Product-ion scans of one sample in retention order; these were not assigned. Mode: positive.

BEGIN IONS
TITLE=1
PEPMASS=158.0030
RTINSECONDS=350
125.003 100
97.008 43
106.992 25
148.018 11
78.998 11
130.008 5
112.112 4
120.024 4
END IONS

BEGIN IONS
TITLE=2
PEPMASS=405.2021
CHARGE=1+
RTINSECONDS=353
236.128 100
303.170 52
180.102 37
280.117 25
218.117 19
124.076 9
176.106 8
158.096 7
200.107 6
166.086 5
175.099 4
172.112 3
134.096 3
138.091 3
END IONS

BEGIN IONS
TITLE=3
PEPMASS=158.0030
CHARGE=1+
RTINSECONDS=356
125.003 100
97.008 46
106.992 25
148.019 13
78.998 11
130.008 5
120.024 5
112.112 3
END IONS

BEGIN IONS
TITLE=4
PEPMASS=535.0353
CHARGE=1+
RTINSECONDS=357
535.035 100
302.988 51
201.962 20
188.074 20
348.976 14
183.951 10
301.981 8
278.988 6
293.956 6
68.050 5
142.068 4
144.084 3
319.991 3
173.966 3
155.957 2
277.978 2
167.973 2
101.006 2
259.970 2
229.006 2
134.919 2
119.016 2
END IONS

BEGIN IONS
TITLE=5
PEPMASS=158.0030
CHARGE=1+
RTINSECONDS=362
125.003 100
97.008 42
106.992 25
148.018 11
78.998 11
112.112 4
120.024 4
130.008 4
END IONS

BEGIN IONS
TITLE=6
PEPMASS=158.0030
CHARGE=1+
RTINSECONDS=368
125.003 100
97.008 40
106.992 23
148.018 12
78.998 10
130.008 4
112.112 4
120.024 3
END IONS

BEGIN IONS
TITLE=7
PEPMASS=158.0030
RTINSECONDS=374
125.003 100
97.008 43
106.992 26
148.018 12
78.998 10
130.008 5
112.112 4
120.024 4
END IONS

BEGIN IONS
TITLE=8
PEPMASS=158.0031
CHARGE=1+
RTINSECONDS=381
125.003 100
97.008 43
106.992 25
148.019 12
78.998 10
130.008 5
112.112 4
120.024 3
END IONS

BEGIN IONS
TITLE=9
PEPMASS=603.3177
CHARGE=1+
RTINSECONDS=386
603.317 100
478.233 38
297.123 21
346.191 19
447.215 9
333.183 8
418.212 4
479.239 3
406.213 3
299.138 3
392.195 3
332.175 3
269.128 3
55.055 2
404.196 2
211.123 2
318.159 2
108.081 2
330.159 2
344.175 2
83.086 2
386.185 2
END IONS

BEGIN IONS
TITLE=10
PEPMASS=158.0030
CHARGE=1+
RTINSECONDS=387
125.003 100
97.008 46
106.992 26
148.018 13
78.998 11
130.008 5
112.112 4
120.024 4
END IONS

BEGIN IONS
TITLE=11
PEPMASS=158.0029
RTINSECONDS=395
125.003 100
97.008 44
106.992 26
148.018 14
78.998 11
112.112 5
130.008 5
120.024 4
END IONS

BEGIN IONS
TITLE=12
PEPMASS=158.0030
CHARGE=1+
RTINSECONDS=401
125.003 100
97.008 44
106.992 26
148.018 14
78.998 11
130.008 5
120.024 5
112.112 4
END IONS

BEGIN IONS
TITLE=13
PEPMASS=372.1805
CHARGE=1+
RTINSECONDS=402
220.097 100
372.180 84
327.159 48
192.102 39
151.075 27
189.091 18
165.091 12
174.068 10
296.140 10
177.078 9
234.112 9
206.117 7
158.072 6
281.116 6
176.070 6
295.133 5
297.110 4
312.136 3
148.076 3
END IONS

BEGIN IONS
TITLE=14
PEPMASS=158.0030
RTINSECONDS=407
125.003 100
97.008 46
106.992 25
148.018 14
78.998 12
130.008 5
120.024 5
112.112 4
END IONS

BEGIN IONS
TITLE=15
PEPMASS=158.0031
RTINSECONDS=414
125.003 100
97.008 41
106.992 24
148.018 13
78.998 10
130.008 5
120.024 4
112.112 4
END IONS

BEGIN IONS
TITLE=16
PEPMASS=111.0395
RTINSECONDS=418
88.005 100
97.010 81
87.005 39
99.014 13
96.010 6
83.061 6
106.015 6
100.011 5
68.050 5
98.008 4
END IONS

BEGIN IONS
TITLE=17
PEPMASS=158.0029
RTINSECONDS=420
125.003 100
97.008 45
106.992 26
148.018 13
78.998 11
130.008 5
112.112 4
120.024 4
END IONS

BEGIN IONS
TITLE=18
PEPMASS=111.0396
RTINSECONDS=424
88.005 100
97.010 88
87.005 45
96.010 11
99.014 8
83.061 6
106.015 5
79.000 5
100.012 4
68.050 4
98.008 3
END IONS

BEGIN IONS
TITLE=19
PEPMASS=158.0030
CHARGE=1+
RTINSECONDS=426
125.003 100
97.008 47
106.992 24
148.018 13
78.998 11
120.024 5
130.008 5
112.112 4
END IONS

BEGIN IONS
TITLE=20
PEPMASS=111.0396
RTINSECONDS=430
88.005 100
97.010 92
87.005 53
99.014 12
96.010 9
106.015 7
83.061 6
100.012 5
77.999 4
72.938 3
89.003 3
68.050 3
END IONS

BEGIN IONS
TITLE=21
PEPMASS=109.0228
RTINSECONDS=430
86.007 100
87.005 42
95.012 14
98.014 9
67.055 9
77.002 9
109.023 7
74.998 5
96.010 4
81.070 3
END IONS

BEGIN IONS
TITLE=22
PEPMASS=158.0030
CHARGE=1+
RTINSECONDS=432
125.003 100
97.008 44
106.992 24
148.019 14
78.998 11
130.008 5
120.024 4
112.112 4
END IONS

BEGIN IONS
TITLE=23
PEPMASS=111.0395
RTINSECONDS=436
88.005 100
97.010 93
87.005 52
99.014 16
96.010 8
106.015 6
83.061 6
79.000 4
89.003 3
END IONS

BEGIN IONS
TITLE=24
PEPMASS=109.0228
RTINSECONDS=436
86.007 100
87.005 49
95.012 12
98.014 11
77.002 9
67.055 8
96.010 6
109.023 5
77.999 5
81.071 4
END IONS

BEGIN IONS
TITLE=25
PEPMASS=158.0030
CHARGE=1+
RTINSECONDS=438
125.003 100
97.008 41
106.992 27
148.018 14
78.998 11
130.008 6
120.024 4
112.112 4
END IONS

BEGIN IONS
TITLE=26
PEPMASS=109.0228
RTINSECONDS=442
86.007 100
87.005 62
95.012 18
98.014 14
96.010 7
77.002 6
67.055 6
109.023 6
77.999 4
74.998 4
81.070 3
89.009 3
END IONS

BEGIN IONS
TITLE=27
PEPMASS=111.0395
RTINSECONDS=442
88.005 100
97.010 84
87.005 58
99.014 13
96.010 7
106.015 6
77.999 6
79.000 5
89.002 5
83.061 4
68.050 3
END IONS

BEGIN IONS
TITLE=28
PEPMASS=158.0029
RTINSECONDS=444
125.003 100
97.008 45
106.992 25
148.018 15
78.998 12
120.024 5
130.008 4
112.112 4
55.935 3
END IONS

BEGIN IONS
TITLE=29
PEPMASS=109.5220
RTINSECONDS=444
87.005 100
96.010 14
77.999 7
86.007 5
END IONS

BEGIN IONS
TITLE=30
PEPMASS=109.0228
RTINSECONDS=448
86.007 100
87.005 48
95.012 15
98.014 11
67.055 7
77.002 7
96.010 6
109.023 6
74.998 6
77.999 5
END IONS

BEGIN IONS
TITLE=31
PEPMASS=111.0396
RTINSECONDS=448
88.005 100
97.010 84
87.005 63
99.014 12
96.010 10
106.016 8
78.999 5
77.999 5
96.953 4
89.002 4
83.061 3
END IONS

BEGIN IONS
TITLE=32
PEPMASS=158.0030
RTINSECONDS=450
125.003 100
97.008 44
106.992 26
148.019 13
78.998 11
130.008 6
120.024 4
112.112 4
END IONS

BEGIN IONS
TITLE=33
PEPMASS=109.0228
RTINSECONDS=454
86.007 100
87.005 56
95.012 13
98.014 11
77.002 9
96.010 6
67.055 5
109.023 5
74.998 4
77.999 3
END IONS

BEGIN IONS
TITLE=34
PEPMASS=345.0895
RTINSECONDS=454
85.029 100
60.082 11
281.047 9
86.032 8
304.063 7
235.042 5
217.031 4
END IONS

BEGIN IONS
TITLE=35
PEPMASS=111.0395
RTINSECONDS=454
88.005 100
97.010 85
87.005 65
99.014 16
96.010 8
106.015 6
77.999 5
72.938 4
78.999 4
100.011 4
83.061 3
END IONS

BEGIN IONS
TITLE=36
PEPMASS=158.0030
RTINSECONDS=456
125.003 100
97.008 46
106.992 26
148.018 14
78.998 13
130.008 5
120.024 5
112.112 4
END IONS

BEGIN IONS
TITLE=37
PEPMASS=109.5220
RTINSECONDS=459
87.005 100
96.010 14
77.999 8
86.007 7
END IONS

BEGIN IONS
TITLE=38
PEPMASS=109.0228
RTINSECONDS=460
86.007 100
87.005 38
95.012 13
77.002 9
98.014 8
96.010 6
67.055 4
109.023 4
74.998 4
77.999 4
END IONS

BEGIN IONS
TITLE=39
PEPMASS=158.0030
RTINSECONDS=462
125.003 100
97.008 44
106.992 26
102.092 22
148.018 14
78.998 12
57.071 9
130.008 5
120.024 5
55.935 3
112.112 3
END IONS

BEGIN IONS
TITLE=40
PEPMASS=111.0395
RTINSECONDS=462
88.005 100
97.010 73
87.005 68
99.014 17
96.010 7
106.015 5
77.999 5
79.000 5
89.002 4
END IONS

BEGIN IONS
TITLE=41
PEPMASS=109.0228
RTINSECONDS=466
86.007 100
87.005 40
95.012 15
98.014 10
77.002 8
96.010 7
109.023 5
77.999 4
67.055 4
74.998 4
END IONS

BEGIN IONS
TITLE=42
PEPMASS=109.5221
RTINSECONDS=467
87.005 100
96.010 12
77.999 9
86.007 6
END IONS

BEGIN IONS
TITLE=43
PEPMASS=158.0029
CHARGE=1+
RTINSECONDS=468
125.003 100
97.008 43
106.992 25
148.018 15
78.998 12
130.008 6
120.024 5
112.112 4
55.935 3
END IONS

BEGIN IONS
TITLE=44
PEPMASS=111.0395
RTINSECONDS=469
88.005 100
97.010 81
87.005 67
99.014 17
96.010 10
106.015 6
78.000 5
100.012 4
END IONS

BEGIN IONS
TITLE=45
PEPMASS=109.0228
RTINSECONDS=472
86.007 100
87.005 51
95.012 15
77.002 10
98.014 9
96.010 6
77.999 5
74.998 3
END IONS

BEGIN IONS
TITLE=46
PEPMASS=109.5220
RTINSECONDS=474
87.005 100
96.010 13
77.999 10
86.007 7
END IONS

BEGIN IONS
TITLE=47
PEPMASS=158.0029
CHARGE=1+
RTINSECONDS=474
125.003 100
97.008 43
106.992 25
148.018 14
78.998 10
130.008 5
120.024 5
112.112 4
55.935 3
END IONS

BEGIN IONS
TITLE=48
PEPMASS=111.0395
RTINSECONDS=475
88.005 100
97.010 76
87.005 67
99.014 18
96.010 8
106.015 4
89.003 4
78.999 4
98.008 3
72.938 3
END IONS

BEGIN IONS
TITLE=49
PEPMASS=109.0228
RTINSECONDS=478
86.007 100
87.005 87
95.012 14
96.010 10
77.002 9
98.014 9
77.999 6
109.023 5
74.998 4
67.055 3
END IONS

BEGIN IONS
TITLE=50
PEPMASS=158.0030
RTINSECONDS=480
125.003 100
97.008 40
106.992 24
148.018 14
78.998 9
130.008 5
120.024 5
112.112 4
55.935 3
END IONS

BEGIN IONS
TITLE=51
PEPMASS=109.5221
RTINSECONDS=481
87.005 100
96.010 12
77.999 8
86.007 6
END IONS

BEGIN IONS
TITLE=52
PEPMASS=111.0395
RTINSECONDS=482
88.005 100
97.010 81
87.005 77
99.014 18
96.010 12
106.015 6
77.999 6
89.002 5
72.938 4
79.000 4
END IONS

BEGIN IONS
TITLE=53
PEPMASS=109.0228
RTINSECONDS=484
86.007 100
87.005 47
95.012 13
77.002 10
98.014 7
96.010 6
109.022 4
77.999 4
END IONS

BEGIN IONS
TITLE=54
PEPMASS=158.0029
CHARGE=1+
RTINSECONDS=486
125.003 100
97.008 47
106.992 27
148.018 16
78.998 12
130.008 5
112.112 5
120.024 5
55.935 4
END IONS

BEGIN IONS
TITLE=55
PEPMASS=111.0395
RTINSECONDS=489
88.005 100
87.005 78
97.010 76
99.014 17
96.010 13
106.015 7
77.999 7
79.000 4
89.002 4
100.011 3
83.061 3
END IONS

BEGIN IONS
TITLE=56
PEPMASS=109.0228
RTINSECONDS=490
86.007 100
87.005 47
95.012 13
77.002 8
98.014 7
96.010 5
109.023 4
74.998 4
77.999 4
END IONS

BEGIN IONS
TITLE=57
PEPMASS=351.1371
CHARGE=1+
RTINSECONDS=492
248.110 100
351.137 63
233.087 11
218.063 7
232.079 6
END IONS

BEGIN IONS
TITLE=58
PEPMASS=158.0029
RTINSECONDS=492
125.003 100
97.008 43
106.992 26
148.018 15
78.998 12
130.008 6
120.024 5
112.112 5
55.935 4
END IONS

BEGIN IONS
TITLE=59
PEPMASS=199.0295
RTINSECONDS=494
125.003 100
158.003 45
176.013 39
106.992 38
97.008 21
74.097 20
128.951 12
146.961 11
148.019 10
78.998 9
55.935 8
130.008 6
100.076 5
135.945 5
158.961 4
153.956 4
176.972 3
199.030 3
END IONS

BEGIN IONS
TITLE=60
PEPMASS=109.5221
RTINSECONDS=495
87.005 100
96.010 15
77.999 9
86.007 7
END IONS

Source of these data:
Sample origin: Homo sapiens
Study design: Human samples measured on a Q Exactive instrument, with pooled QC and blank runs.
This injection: method: Q Exactive
Title: data grenoble-08-06-2020-blabla
Tags: chu
